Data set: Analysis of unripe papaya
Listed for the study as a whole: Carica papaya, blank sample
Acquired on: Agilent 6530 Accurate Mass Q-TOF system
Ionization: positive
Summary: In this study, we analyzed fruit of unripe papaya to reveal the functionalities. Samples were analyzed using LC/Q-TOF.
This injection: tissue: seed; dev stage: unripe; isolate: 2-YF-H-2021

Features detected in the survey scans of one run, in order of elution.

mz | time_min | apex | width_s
537.353 | 40.57 | 1.9e3 | 10
832.234 | 40.58 | 3.2e3 | 54
355.281 | 40.58 | 2.3e3 | 11
518.428 | 40.60 | 2.2e3 | 15
544.452 | 40.60 | 1.2e3 | 10
391.434 | 40.63 | 1.4e3 | 2
228.193 | 40.63 | 2.5e3 | 30
327.250 | 40.63 | 1.3e3 | 11
155.149 | 40.63 | 1.2e3 | 1
613.174 | 40.64 | 1.6e3 | 1
663.457 | 40.64 | 1.2e3 | 17
391.439 | 40.66 | 1.4e3 | 3
705.203 | 40.66 | 1.4e3 | 7
485.427 | 40.68 | 1.6e3 | 2
226.177 | 40.68 | 1.5e3 | 12
485.424 | 40.69 | 1.7e3 | 21
685.198 | 40.70 | 1.2e3 | 43
452.320 | 40.72 | 1.3e3 | 4
834.232 | 40.73 | 2.2e3 | 82
420.316 | 40.74 | 2.7e3 | 46
660.488 | 40.74 | 1.2e3 | 3
244.188 | 40.75 | 1.2e3 | 15
312.357 | 40.75 | 1.2e3 | 8
228.194 | 40.77 | 2.5e3 | 30
628.539 | 40.77 | 1.3e3 | 2
450.343 | 40.77 | 1.3e3 | 6
448.349 | 40.78 | 1.5e3 | 3
835.233 | 40.81 | 1.4e3 | 49
613.178 | 40.82 | 3.0e3 | 24
581.381 | 40.82 | 1.6e3 | 11
405.298 | 40.82 | 1.5e3 | 26
628.548 | 40.82 | 1.2e3 | 2
450.344 | 40.82 | 1.2e3 | 3
614.176 | 40.84 | 1.3e3 | 20
172.097 | 40.85 | 1.6e3 | 7
425.363 | 40.85 | 1.2e3 | 16
405.300 | 40.87 | 1.7e3 | 12
124.085 | 40.88 | 1.2e3 | 30
712.599 | 40.88 | 1.2e3 | 28
672.509 | 40.89 | 1.3e3 | 4
422.326 | 40.90 | 1.3e3 | 5
279.157 | 40.92 | 2.8e3 | 13
726.615 | 40.93 | 1.4e3 | 21
405.296 | 41.01 | 1.7e3 | 11
130.053 | 41.01 | 1.2e3 | 3
369.423 | 41.04 | 1.3e3 | 6
444.393 | 41.06 | 1.4e3 | 5
485.423 | 41.09 | 1.7e3 | 11
444.391 | 41.10 | 1.5e3 | 10
130.050 | 41.13 | 1.4e3 | 12
420.316 | 41.14 | 2.0e3 | 25
239.127 | 41.15 | 3.5e3 | 6
340.383 | 41.15 | 1.3e3 | 5
428.378 | 41.15 | 1.2e3 | 7
427.369 | 41.18 | 2.7e3 | 3
369.428 | 41.19 | 1.5e3 | 8
244.188 | 41.19 | 1.2e3 | 27
422.326 | 41.21 | 1.5e3 | 10
279.157 | 41.23 | 1.8e3 | 19
226.180 | 41.24 | 1.2e3 | 4
193.144 | 41.24 | 1.2e3 | 14
155.135 | 41.26 | 1.2e3 | 2
444.392 | 41.26 | 1.3e3 | 6
427.373 | 41.27 | 2.2e3 | 18
122.094 | 41.27 | 1.2e3 | 4
450.357 | 41.28 | 1.4e3 | 2
228.193 | 41.29 | 2.3e3 | 14
369.421 | 41.30 | 1.3e3 | 2
172.096 | 41.31 | 2.3e3 | 35
226.176 | 41.32 | 1.2e3 | 1
422.322 | 41.33 | 1.8e3 | 19
458.415 | 41.33 | 1.6e3 | 27
405.302 | 41.34 | 1.2e3 | 3
244.191 | 41.35 | 1.2e3 | 2
417.365 | 41.35 | 1.2e3 | 2
450.354 | 41.36 | 1.2e3 | 9
175.106 | 41.36 | 1.2e3 | 24
112.086 | 41.37 | 1.8e3 | 58
270.168 | 41.37 | 1.3e3 | 13
226.178 | 41.38 | 1.2e3 | 4
449.337 | 41.38 | 1.4e3 | 5
130.050 | 41.39 | 1.7e3 | 15
279.154 | 41.39 | 1.6e3 | 4
398.229 | 41.41 | 1.2e3 | 10
261.110 | 41.42 | 1.4e3 | 11
279.158 | 41.44 | 1.5e3 | 5
615.450 | 41.44 | 1.3e3 | 6
193.144 | 41.45 | 1.3e3 | 4
127.073 | 41.46 | 1.6e3 | 8
427.368 | 41.46 | 1.3e3 | 4
130.049 | 41.48 | 1.4e3 | 16
193.143 | 41.48 | 1.2e3 | 13
261.107 | 41.49 | 2.0e3 | 5
279.156 | 41.53 | 1.4e3 | 10
155.140 | 41.54 | 1.4e3 | 3
449.335 | 41.55 | 1.4e3 | 16
398.229 | 41.58 | 1.2e3 | 8
172.098 | 41.65 | 1.3e3 | 5
127.074 | 41.65 | 1.2e3 | 4
155.138 | 41.68 | 1.3e3 | 5
